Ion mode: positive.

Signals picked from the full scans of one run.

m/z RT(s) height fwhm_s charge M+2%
229.142 1037 4.3e1 13 - -
646.626 1037 1.2e2 7 - -
582.595 1037 1.1e2 11 - -
568.578 1037 1.0e2 6 - -
629.541 1037 1.0e2 7 - -
540.549 1037 9.9e1 7 - -
467.420 1037 8.7e1 4 - -
555.453 1037 7.9e1 10 - -
745.586 1037 4.8e1 11 - -
412.379 1037 4.4e1 5 - -
327.252 1037 3.6e1 5 - -
441.362 1038 1.2e2 3 - -
660.637 1038 1.1e2 8 - -
546.488 1038 1.0e2 4 - -
408.359 1038 8.7e1 24 - -
699.594 1038 8.2e1 8 - -
421.344 1038 6.9e1 11 - -
336.295 1038 4.7e1 6 - -
542.559 1038 4.4e1 9 - -
467.349 1038 3.8e1 5 - -
543.444 1038 1.1e2 7 - -
579.564 1038 9.8e1 4 - -
644.612 1038 9.7e1 11 - -
687.602 1038 8.5e1 4 - -
733.568 1038 7.2e1 6 - -
525.515 1038 6.9e1 5 - -
486.389 1038 6.0e1 7 - -
488.400 1039 8.6e1 11 - -
644.512 1039 8.4e1 6 - -
675.533 1039 5.4e1 6 - -
460.380 1039 5.4e1 4 - -
650.656 1039 1.2e2 8 - -
527.426 1039 1.1e2 7 - -
613.531 1039 1.0e2 5 - -
541.446 1039 9.4e1 14 - -
515.422 1039 8.9e1 7 - -
641.539 1039 8.8e1 4 - -
595.489 1039 7.8e1 5 - -
516.435 1039 7.7e1 8 - -
395.341 1039 7.5e1 10 - -
